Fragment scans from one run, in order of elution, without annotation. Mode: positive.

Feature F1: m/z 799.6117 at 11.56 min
184.073 (100), 177.110 (28), 213.218 (21), 185.078 (17), 169.195 (15), 257.248 (13), 133.085 (12), 111.114 (12), 657.514 (11), 258.252 (11)

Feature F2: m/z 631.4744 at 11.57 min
631.475 (100), 337.181 (2), 355.196 (2), 354.188 (1), 351.254 (1), 327.229 (1), 332.253 (1), 347.179 (1), 127.955 (1), 335.160 (1)

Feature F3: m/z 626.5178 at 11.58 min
623.031 (100), 624.034 (81), 213.220 (52), 169.193 (50), 301.274 (38), 541.011 (24), 175.132 (21), 191.128 (19), 542.010 (18), 395.969 (15)

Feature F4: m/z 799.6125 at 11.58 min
184.073 (100), 257.247 (20), 169.196 (14), 177.112 (9), 117.089 (9), 323.204 (8), 185.071 (8), 133.086 (7), 301.274 (7), 615.513 (7)

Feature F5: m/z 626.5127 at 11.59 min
623.025 (100), 624.024 (75), 301.270 (40), 213.217 (27), 169.193 (18), 540.997 (18), 393.963 (16), 359.311 (16), 558.995 (16), 622.028 (13)

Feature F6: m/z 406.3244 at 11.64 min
360.318 (100), 194.067 (24), 184.075 (22), 174.985 (20), 253.967 (19), 245.118 (17), 256.028 (17), 229.056 (17), 338.164 (17), 163.010 (16)

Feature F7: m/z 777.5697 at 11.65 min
777.570 (100), 184.073 (4), 146.981 (1), 406.330 (1), 597.496 (1), 478.327 (1), 303.285 (1), 118.093 (1), 387.295 (1), 775.598 (1)

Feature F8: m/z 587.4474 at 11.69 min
587.448 (100), 558.012 (3), 582.572 (1), 270.097 (1), 329.239 (1), 478.329 (1), 322.991 (1), 341.794 (1), 333.093 (1), 330.164 (1)

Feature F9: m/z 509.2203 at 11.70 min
509.220 (100), 333.184 (1), 234.120 (1), 149.043 (1), 170.041 (1), 358.678 (1), 191.093 (1), 270.852 (1), 421.349 (1), 491.075 (1)

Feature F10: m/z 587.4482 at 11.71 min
587.448 (100), 558.019 (1), 447.265 (1), 185.117 (1), 418.941 (1), 184.993 (1), 540.451 (1), 247.110 (1), 417.990 (1), 455.984 (1)

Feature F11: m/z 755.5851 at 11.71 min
184.072 (100), 146.981 (14), 177.110 (7), 573.480 (6), 169.194 (6), 363.288 (5), 551.499 (5), 185.076 (4), 574.479 (4), 697.476 (3)

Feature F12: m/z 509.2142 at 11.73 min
509.214 (100), 235.117 (2), 487.047 (2), 334.145 (2), 193.154 (2), 121.100 (1), 139.997 (1), 299.961 (1), 233.112 (1), 506.482 (1)

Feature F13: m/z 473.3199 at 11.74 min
473.323 (100), 333.185 (33), 470.307 (25), 135.014 (20), 304.102 (20), 289.164 (17), 368.944 (16), 177.003 (16), 146.092 (16), 238.936 (16)

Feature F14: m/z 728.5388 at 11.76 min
257.230 (100), 169.184 (40), 177.101 (30), 213.210 (27), 337.255 (24), 184.062 (22), 301.255 (22), 131.099 (18), 403.312 (18), 133.074 (18)

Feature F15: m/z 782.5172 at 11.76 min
184.061 (100), 146.971 (41), 723.449 (22), 782.516 (19), 599.462 (16), 577.483 (11), 600.463 (6), 597.446 (5), 779.525 (4), 724.450 (4)

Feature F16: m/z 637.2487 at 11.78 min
581.191 (100), 525.133 (39), 393.052 (37), 336.994 (37), 582.194 (35), 637.248 (29), 469.077 (13), 526.135 (12), 147.103 (10), 239.026 (8)

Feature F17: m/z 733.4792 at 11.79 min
184.057 (100), 733.479 (64), 185.060 (5), 124.987 (2)

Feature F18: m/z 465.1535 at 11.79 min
465.154 (100), 334.167 (8), 463.334 (6), 333.156 (5), 289.137 (5), 136.008 (5), 271.130 (5), 421.196 (5), 175.043 (5), 147.100 (4)

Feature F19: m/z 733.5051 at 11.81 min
184.064 (100), 733.505 (56), 185.067 (7), 124.994 (3), 186.068 (1)

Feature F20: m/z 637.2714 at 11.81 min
581.212 (100), 337.006 (55), 393.067 (40), 525.153 (35), 582.214 (33), 637.270 (32), 469.093 (19), 526.151 (15), 394.067 (14), 147.110 (12)

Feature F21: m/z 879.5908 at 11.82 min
879.592 (100), 305.964 (4), 371.040 (3), 283.984 (3), 184.063 (2), 133.080 (2), 504.317 (1), 204.075 (1), 257.231 (1), 275.982 (1)

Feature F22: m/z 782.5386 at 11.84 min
184.066 (100), 146.975 (37), 782.536 (23), 599.478 (19), 723.464 (14), 724.469 (12), 577.499 (12), 600.480 (10), 578.501 (6), 725.469 (4)

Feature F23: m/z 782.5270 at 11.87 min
184.064 (100), 146.974 (40), 782.526 (30), 599.473 (21), 723.455 (19), 577.490 (14), 724.459 (11), 578.490 (6), 185.067 (6), 600.474 (5)

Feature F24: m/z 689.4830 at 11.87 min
689.484 (100), 215.126 (1), 563.347 (1), 498.990 (1), 170.190 (1), 558.071 (1), 483.129 (1), 419.292 (1), 175.119 (1), 621.145 (1)

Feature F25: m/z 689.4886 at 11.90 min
689.489 (100), 687.287 (1), 478.309 (1)

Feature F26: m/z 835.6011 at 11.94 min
835.602 (100), 184.071 (21), 649.508 (7), 146.979 (5), 832.565 (4), 651.525 (3), 833.573 (3), 627.525 (3), 650.515 (3), 773.501 (3)

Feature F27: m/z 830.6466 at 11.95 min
184.073 (100), 649.510 (92), 301.270 (77), 146.980 (76), 213.218 (72), 773.503 (66), 650.513 (53), 257.246 (46), 117.090 (44), 169.194 (43)

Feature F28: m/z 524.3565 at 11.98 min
524.356 (100), 478.326 (16), 339.217 (14), 333.186 (13), 175.136 (9), 371.061 (8), 377.212 (8), 341.303 (7), 124.125 (7), 124.998 (7)

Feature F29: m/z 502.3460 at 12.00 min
502.345 (100), 499.397 (44), 500.396 (34), 333.187 (27), 389.216 (11), 389.248 (8), 126.985 (8), 333.225 (7), 163.015 (7), 205.010 (7)

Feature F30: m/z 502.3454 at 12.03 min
502.347 (100), 499.395 (33), 500.400 (23), 333.189 (12), 385.250 (10), 289.160 (7), 286.944 (6), 107.049 (6), 145.073 (6), 500.076 (5)

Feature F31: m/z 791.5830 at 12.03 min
791.585 (100), 184.073 (86), 605.548 (16), 603.533 (8), 606.556 (5), 185.076 (5), 504.340 (5), 604.532 (4), 135.117 (4), 121.097 (3)

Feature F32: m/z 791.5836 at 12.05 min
791.584 (100), 184.073 (45), 605.546 (8), 606.552 (5), 185.077 (4), 788.613 (4), 603.532 (4), 604.535 (3), 478.324 (3), 123.116 (2)

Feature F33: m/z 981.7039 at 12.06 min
981.703 (100), 405.907 (17), 526.331 (10), 478.332 (10), 184.073 (8), 104.104 (7), 977.726 (6), 782.565 (5), 146.980 (5), 627.532 (5)

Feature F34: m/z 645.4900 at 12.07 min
645.490 (100), 184.072 (1), 310.166 (1), 512.181 (1), 107.084 (1), 372.239 (1), 211.927 (1), 307.185 (1), 617.450 (1), 148.107 (1)

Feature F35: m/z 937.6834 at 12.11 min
937.684 (100), 204.087 (10), 184.073 (7), 186.080 (5), 684.653 (4), 350.145 (4), 146.978 (3), 478.334 (3), 144.061 (3), 366.142 (3)

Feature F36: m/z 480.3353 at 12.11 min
480.333 (100), 289.157 (26), 289.181 (24), 270.017 (23), 329.098 (22), 257.190 (21), 473.798 (20), 113.139 (20), 211.943 (20), 207.078 (19)

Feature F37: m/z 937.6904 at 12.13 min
937.692 (100), 204.089 (8), 186.080 (5), 782.566 (5), 350.150 (4), 366.149 (3), 684.651 (3), 205.093 (3), 862.326 (2), 305.986 (2)

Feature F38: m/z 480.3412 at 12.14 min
480.339 (100), 124.997 (26), 461.458 (21), 357.238 (20), 478.331 (20), 202.950 (18), 347.182 (18), 240.244 (17), 413.283 (17), 201.867 (17)

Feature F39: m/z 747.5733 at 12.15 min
747.572 (100), 184.077 (35), 605.560 (10), 606.568 (6), 185.080 (6), 265.259 (2), 125.004 (2), 603.541 (2), 308.299 (2), 247.254 (2)

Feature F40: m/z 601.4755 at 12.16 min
601.474 (100), 304.719 (3), 135.118 (3), 183.050 (3), 357.245 (2), 339.032 (2), 547.546 (2), 138.055 (2), 301.152 (2), 535.101 (2)

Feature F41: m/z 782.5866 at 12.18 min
146.985 (100), 184.078 (71), 782.586 (64), 723.511 (45), 599.515 (42), 577.533 (25), 600.518 (20), 724.513 (19), 578.536 (10), 725.513 (7)

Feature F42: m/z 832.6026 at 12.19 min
649.532 (100), 773.527 (77), 146.985 (73), 832.601 (59), 650.536 (36), 774.532 (30), 184.078 (28), 651.541 (17), 627.551 (16), 341.313 (8)

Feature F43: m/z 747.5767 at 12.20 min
747.577 (100), 184.078 (23), 605.563 (6), 606.563 (4), 185.080 (2), 308.307 (2), 607.573 (2), 428.029 (1), 744.607 (1), 267.273 (1)

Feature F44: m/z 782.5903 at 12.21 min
184.079 (100), 146.986 (96), 782.590 (51), 599.517 (47), 723.514 (35), 577.535 (29), 724.519 (17), 600.522 (15), 578.539 (11), 780.570 (5)

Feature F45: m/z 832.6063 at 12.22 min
649.534 (100), 832.608 (79), 773.532 (57), 146.986 (51), 184.078 (40), 650.537 (34), 774.532 (26), 627.552 (19), 651.540 (16), 341.312 (14)

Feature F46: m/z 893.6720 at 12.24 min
893.673 (100), 286.288 (1), 577.554 (1), 889.715 (1), 890.028 (1), 504.348 (1), 197.235 (1), 505.360 (1), 563.354 (1), 258.260 (1)

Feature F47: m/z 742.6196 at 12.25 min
184.077 (100), 605.561 (22), 213.227 (22), 185.079 (16), 301.281 (16), 169.197 (13), 175.135 (11), 127.150 (10), 302.281 (10), 113.132 (9)

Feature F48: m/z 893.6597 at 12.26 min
893.659 (100), 347.165 (1), 826.921 (1), 175.145 (1), 839.349 (1), 719.551 (1), 305.981 (1), 146.980 (1), 605.554 (1), 651.381 (1)

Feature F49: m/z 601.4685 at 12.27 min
601.468 (100), 285.185 (2), 187.155 (2), 96.041 (2), 301.149 (2), 363.053 (2), 532.390 (2), 146.098 (1), 349.237 (1), 400.991 (1)

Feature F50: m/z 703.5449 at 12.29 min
703.544 (100), 184.075 (13), 339.307 (2), 338.178 (2), 339.199 (2), 506.365 (2), 338.202 (2), 443.264 (2), 645.582 (2), 166.132 (2)

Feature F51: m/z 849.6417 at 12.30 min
849.641 (100), 184.076 (6), 185.082 (3), 504.352 (2), 723.499 (2), 346.258 (2), 150.056 (2), 207.919 (2), 186.075 (2), 667.643 (2)

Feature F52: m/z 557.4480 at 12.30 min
557.446 (100), 91.048 (6), 504.351 (5), 233.184 (5), 222.159 (5), 231.124 (4), 279.164 (4), 506.362 (4), 313.322 (4), 372.031 (4)

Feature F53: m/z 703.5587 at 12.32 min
703.558 (100), 184.080 (7), 313.281 (2), 363.265 (1), 700.020 (1), 678.210 (1), 121.110 (1), 104.115 (1), 600.413 (1), 315.305 (1)

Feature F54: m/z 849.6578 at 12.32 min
849.658 (100), 184.077 (3), 478.333 (1), 266.260 (1), 271.986 (1), 831.108 (1), 175.184 (1), 782.589 (1), 743.025 (1), 593.269 (1)

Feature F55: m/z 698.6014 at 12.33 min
257.257 (100), 315.301 (95), 360.335 (76), 147.107 (74), 698.602 (69), 131.111 (48), 286.289 (48), 117.094 (45), 363.261 (42), 285.288 (41)

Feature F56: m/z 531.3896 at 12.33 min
531.390 (100), 195.106 (71), 196.107 (33), 360.332 (31), 529.444 (26), 333.199 (20), 477.281 (20), 385.271 (17), 446.976 (16), 133.014 (15)

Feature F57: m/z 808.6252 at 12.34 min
184.083 (100), 146.989 (21), 808.625 (18), 625.549 (14), 749.549 (12), 626.552 (7), 603.566 (6), 750.552 (6), 185.085 (4), 627.559 (3)

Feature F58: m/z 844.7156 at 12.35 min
257.261 (100), 177.121 (98), 285.295 (65), 184.084 (59), 146.988 (39), 844.716 (38), 169.203 (36), 301.285 (35), 403.358 (26), 258.262 (23)

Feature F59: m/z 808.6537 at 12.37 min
184.090 (100), 146.994 (34), 808.655 (23), 749.573 (21), 625.571 (21), 626.573 (11), 750.577 (10), 603.587 (9), 627.579 (5), 604.592 (4)

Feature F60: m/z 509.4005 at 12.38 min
509.401 (100), 507.399 (13), 154.011 (8), 184.099 (7), 188.031 (7), 407.218 (7), 314.136 (7), 378.251 (7), 272.797 (6), 385.290 (6)

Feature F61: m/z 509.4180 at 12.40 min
509.416 (100), 377.258 (19), 490.739 (11), 332.956 (11), 387.089 (10), 327.106 (10), 321.048 (9), 313.244 (9), 415.339 (9), 133.099 (9)

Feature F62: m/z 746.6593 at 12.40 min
184.095 (100), 605.622 (68), 606.626 (22), 308.335 (12), 607.631 (8), 603.599 (7), 185.097 (5), 267.299 (5), 337.315 (4), 285.312 (4)

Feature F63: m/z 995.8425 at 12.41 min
995.842 (100), 184.096 (11), 808.677 (11), 809.679 (9), 147.002 (6), 478.389 (5), 578.582 (5), 755.812 (5), 123.133 (4), 181.938 (4)

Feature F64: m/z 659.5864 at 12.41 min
659.586 (100), 293.039 (2), 102.076 (2), 235.125 (2), 271.017 (2), 609.171 (2), 504.316 (2), 481.038 (2), 67.950 (2), 204.115 (2)

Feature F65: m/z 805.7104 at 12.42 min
805.713 (100), 625.602 (65), 147.002 (63), 749.613 (46), 603.615 (29), 184.098 (21), 750.615 (12), 626.602 (12), 604.621 (7), 465.300 (5)

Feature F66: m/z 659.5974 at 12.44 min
659.595 (100), 321.282 (3), 656.024 (3), 204.114 (2), 475.954 (2), 228.218 (2), 111.090 (2), 275.084 (2), 447.370 (2), 617.703 (2)

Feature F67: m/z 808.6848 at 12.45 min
184.097 (100), 147.000 (54), 805.704 (42), 808.684 (41), 625.595 (32), 806.706 (30), 749.604 (25), 626.599 (15), 750.608 (14), 603.611 (13)

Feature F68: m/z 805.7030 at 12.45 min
805.703 (100), 147.000 (31), 625.594 (31), 749.603 (23), 603.608 (14), 184.096 (11), 626.598 (8), 750.606 (5), 465.298 (3), 604.612 (2)

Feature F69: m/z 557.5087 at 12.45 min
557.510 (100), 506.428 (4), 333.223 (3), 415.321 (3), 162.126 (2), 504.402 (2), 184.099 (2), 337.245 (2), 95.097 (2), 555.514 (2)

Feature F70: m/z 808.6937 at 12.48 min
184.098 (100), 147.001 (67), 808.693 (52), 625.602 (50), 805.711 (49), 749.611 (41), 806.714 (36), 626.603 (21), 603.617 (20), 750.618 (12)

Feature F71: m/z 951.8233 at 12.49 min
951.826 (100), 809.699 (6), 808.697 (6), 502.406 (4), 204.116 (4), 184.099 (3), 749.623 (3), 603.612 (2), 786.709 (2), 581.928 (2)

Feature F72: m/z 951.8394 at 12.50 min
951.840 (100), 184.101 (9), 808.705 (7), 604.625 (4), 809.698 (3), 204.115 (3), 786.741 (3), 603.622 (3), 506.429 (3), 147.003 (3)

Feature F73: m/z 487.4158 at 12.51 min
487.414 (100), 125.019 (22), 447.362 (20), 166.142 (16), 305.284 (16), 307.093 (15), 375.248 (15), 170.025 (15), 338.389 (15), 460.971 (15)

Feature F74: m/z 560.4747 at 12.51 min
560.475 (100), 558.537 (13), 333.234 (13), 334.234 (12), 289.208 (10), 447.351 (7), 269.241 (7), 377.280 (7), 248.939 (6), 195.145 (6)

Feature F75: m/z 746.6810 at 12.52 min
605.641 (100), 184.101 (98), 606.647 (66), 607.647 (12), 744.703 (10), 310.358 (9), 185.103 (8), 339.338 (8), 267.314 (6), 606.778 (5)

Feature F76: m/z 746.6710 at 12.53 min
184.098 (100), 605.633 (80), 606.636 (27), 607.639 (12), 265.285 (11), 267.307 (8), 109.117 (6), 309.342 (6), 111.130 (6), 308.337 (5)

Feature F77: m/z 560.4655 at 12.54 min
560.469 (100), 334.213 (14), 507.430 (12), 309.276 (9), 505.402 (8), 443.370 (8), 377.268 (8), 400.267 (8), 183.066 (8), 266.994 (8)

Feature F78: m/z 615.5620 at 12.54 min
615.563 (100), 144.129 (3), 339.297 (3), 427.267 (3), 613.562 (3), 231.869 (3), 462.959 (3), 291.191 (3), 185.040 (3), 284.122 (3)

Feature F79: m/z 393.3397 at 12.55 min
393.340 (100), 184.093 (44), 264.302 (26), 185.101 (25), 153.015 (20), 175.007 (17), 189.026 (17), 199.021 (16), 110.112 (15), 367.230 (15)

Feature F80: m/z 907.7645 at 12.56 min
907.766 (100), 306.011 (29), 283.050 (9), 307.012 (7), 341.340 (3), 502.379 (3), 603.593 (2), 304.020 (2), 807.644 (2), 547.413 (2)

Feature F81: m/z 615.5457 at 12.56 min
615.545 (100), 339.291 (5), 204.107 (5), 612.483 (5), 337.270 (5), 163.032 (5), 184.130 (4), 559.652 (3), 301.686 (3), 233.101 (3)

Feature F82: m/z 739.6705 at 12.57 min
184.094 (100), 146.997 (46), 682.560 (33), 279.298 (32), 185.094 (31), 257.275 (30), 131.120 (29), 315.322 (25), 681.547 (24), 693.657 (22)

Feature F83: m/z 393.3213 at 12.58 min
393.322 (100), 184.085 (39), 264.286 (31), 184.997 (16), 345.298 (14), 149.036 (12), 167.047 (12), 209.092 (11), 281.189 (10), 156.985 (9)

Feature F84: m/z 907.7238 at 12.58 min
907.724 (100), 306.002 (23), 306.998 (6), 906.183 (2), 104.111 (2), 304.001 (2), 283.036 (2), 192.159 (2), 184.085 (2), 257.264 (2)

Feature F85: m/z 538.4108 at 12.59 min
538.408 (100), 289.177 (12), 377.243 (12), 184.087 (11), 506.396 (9), 264.286 (8), 471.302 (7), 234.027 (7), 389.253 (6), 385.675 (6)

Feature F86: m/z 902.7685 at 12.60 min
177.122 (100), 284.017 (89), 257.261 (86), 184.089 (85), 175.142 (68), 301.290 (64), 902.774 (58), 213.235 (57), 241.265 (56), 403.366 (55)

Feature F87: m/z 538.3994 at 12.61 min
538.398 (100), 337.215 (14), 333.203 (11), 377.229 (11), 144.082 (10), 289.176 (10), 257.259 (9), 177.119 (9), 185.017 (7), 447.323 (7)

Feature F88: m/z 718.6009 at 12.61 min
184.081 (100), 185.082 (4), 393.308 (3), 339.305 (3), 335.051 (3), 331.343 (2), 579.561 (2), 86.100 (2), 206.085 (2), 104.111 (2)

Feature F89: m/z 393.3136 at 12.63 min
393.313 (100), 184.083 (17), 264.277 (14), 171.003 (12), 281.185 (11), 265.281 (7), 185.017 (6), 173.016 (5), 313.182 (4), 153.000 (4)

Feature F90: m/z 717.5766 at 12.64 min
717.577 (100), 184.081 (94), 185.084 (8), 124.999 (5), 393.325 (4), 117.100 (3), 99.863 (3), 435.288 (3), 174.097 (3), 249.291 (2)

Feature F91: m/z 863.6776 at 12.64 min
863.677 (100), 603.559 (10), 184.079 (10), 262.059 (5), 808.626 (5), 601.539 (4), 809.612 (4), 625.535 (4), 604.566 (4), 506.380 (3)

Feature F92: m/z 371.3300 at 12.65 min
129.059 (100), 101.063 (83), 111.048 (54), 184.076 (12), 125.095 (12), 87.058 (11), 147.069 (11), 199.041 (10), 102.092 (9), 101.093 (9)

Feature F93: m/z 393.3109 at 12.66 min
393.311 (100), 281.183 (11), 184.078 (6), 157.021 (2), 264.278 (2), 282.192 (2), 140.004 (2), 185.018 (2), 149.024 (2), 265.283 (1)

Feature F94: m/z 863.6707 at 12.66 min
863.670 (100), 603.555 (6), 604.557 (5), 146.989 (2), 262.057 (2), 507.370 (2), 184.079 (2), 605.554 (2), 186.082 (2), 808.588 (2)

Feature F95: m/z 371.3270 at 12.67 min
129.058 (100), 111.047 (92), 101.063 (85), 147.069 (16), 130.062 (11), 101.087 (10), 112.051 (9), 102.066 (8), 134.070 (6), 101.020 (5)

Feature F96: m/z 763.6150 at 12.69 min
393.303 (100), 184.076 (28), 394.306 (24), 395.309 (3), 185.078 (2), 281.176 (1), 761.590 (1), 760.594 (1)

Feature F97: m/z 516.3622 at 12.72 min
516.360 (100), 279.960 (19), 184.075 (14), 333.187 (14), 302.279 (10), 313.196 (10), 338.963 (10), 428.162 (10), 261.999 (10), 444.303 (9)

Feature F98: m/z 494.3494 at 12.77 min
494.347 (100), 118.106 (14), 184.072 (14), 389.207 (13), 165.096 (11), 280.050 (11), 205.204 (11), 276.119 (11), 93.072 (10), 270.961 (10)

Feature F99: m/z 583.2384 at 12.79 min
583.239 (100), 558.010 (3), 250.176 (2), 184.075 (2), 234.125 (2), 230.046 (2), 253.187 (1), 353.255 (1), 535.435 (1), 342.235 (1)

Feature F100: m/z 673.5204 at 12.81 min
673.522 (100), 393.295 (11), 184.075 (10), 301.139 (10), 395.301 (9), 264.267 (8), 459.144 (8), 97.064 (6), 144.072 (6), 334.117 (6)

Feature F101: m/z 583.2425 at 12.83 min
583.243 (100), 558.013 (25), 569.390 (12), 581.438 (11), 507.375 (11), 180.999 (10), 398.809 (10), 558.853 (9), 581.397 (9), 264.064 (8)

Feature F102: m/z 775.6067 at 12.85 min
775.607 (100), 184.076 (76), 631.570 (10), 632.582 (6), 185.081 (5), 773.402 (5), 633.585 (4), 746.447 (4), 760.853 (4), 125.004 (4)

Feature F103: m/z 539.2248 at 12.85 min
539.225 (100), 133.090 (4), 147.050 (3), 149.046 (3), 189.098 (2), 506.367 (2), 148.051 (2), 193.960 (2), 528.026 (2), 165.067 (2)

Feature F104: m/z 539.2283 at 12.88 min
539.228 (100), 147.051 (4), 189.102 (3), 192.020 (3), 256.925 (3), 289.155 (3), 174.079 (3), 358.662 (3), 244.201 (3), 536.341 (3)

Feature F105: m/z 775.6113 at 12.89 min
775.610 (100), 184.079 (49), 185.081 (11), 339.297 (7), 631.588 (5), 633.592 (4), 632.589 (4), 591.556 (4), 592.543 (4), 389.338 (3)

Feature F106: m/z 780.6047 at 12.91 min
184.077 (100), 389.314 (41), 390.317 (13), 146.985 (11), 723.507 (9), 392.299 (7), 307.306 (6), 749.531 (5), 135.118 (5), 394.312 (5)

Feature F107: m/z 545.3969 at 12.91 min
545.393 (100), 301.144 (21), 242.056 (17), 543.447 (17), 177.169 (16), 489.427 (15), 270.196 (15), 333.192 (15), 494.011 (14), 255.156 (14)

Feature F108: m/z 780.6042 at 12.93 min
184.077 (100), 389.314 (35), 146.985 (11), 390.316 (10), 392.300 (8), 307.309 (7), 135.120 (6), 597.501 (6), 722.544 (6), 184.114 (5)

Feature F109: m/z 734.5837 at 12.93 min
184.078 (100), 731.577 (17), 732.583 (14), 185.081 (8), 734.591 (6), 313.278 (4), 341.315 (3), 352.293 (3), 527.023 (3), 373.273 (2)

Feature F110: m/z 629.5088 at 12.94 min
629.509 (100), 110.109 (12), 495.298 (10), 627.547 (9), 164.946 (9), 105.072 (9), 91.055 (9), 184.894 (8), 197.057 (8), 239.037 (8)

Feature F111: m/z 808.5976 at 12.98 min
184.077 (100), 146.984 (43), 808.599 (29), 625.528 (21), 749.522 (21), 626.528 (12), 603.547 (9), 627.545 (6), 750.527 (5), 125.000 (5)

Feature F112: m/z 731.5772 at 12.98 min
184.076 (100), 731.579 (60), 185.081 (7), 339.299 (4), 182.840 (4), 123.123 (3), 149.131 (3), 393.314 (3), 452.208 (3), 118.948 (3)

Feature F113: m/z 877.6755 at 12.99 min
877.675 (100), 146.985 (18), 184.074 (12), 599.517 (8), 294.000 (8), 162.983 (7), 503.100 (7), 158.973 (7), 177.114 (7), 133.104 (6)

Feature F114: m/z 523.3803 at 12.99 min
481.292 (100), 523.381 (74), 482.296 (51), 507.432 (19), 341.305 (17), 257.248 (16), 367.835 (16), 517.509 (14), 331.216 (13), 112.074 (13)

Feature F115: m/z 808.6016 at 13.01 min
184.078 (100), 146.985 (28), 808.600 (19), 625.529 (14), 749.525 (13), 603.546 (8), 750.528 (6), 627.545 (6), 125.000 (5), 604.555 (5)

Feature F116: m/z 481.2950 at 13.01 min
481.295 (100), 299.979 (13), 219.155 (13), 412.052 (11), 125.996 (10), 124.093 (10), 231.065 (10), 376.846 (9), 147.010 (9), 288.965 (9)

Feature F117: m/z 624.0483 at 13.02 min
622.045 (100), 540.018 (12), 477.999 (6), 558.029 (6), 393.980 (4), 455.998 (3), 476.004 (3), 624.048 (3), 415.982 (3), 413.987 (3)

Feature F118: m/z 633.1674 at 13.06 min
633.166 (100), 356.081 (22), 357.078 (19), 287.014 (13), 355.081 (13), 227.046 (13), 283.058 (12), 300.070 (12), 373.103 (12), 374.111 (10)

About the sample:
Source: Homo sapiens
Acquired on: maXis
Method: aqueous extract, maXis
Material: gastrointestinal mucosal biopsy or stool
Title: Human dataset
Repository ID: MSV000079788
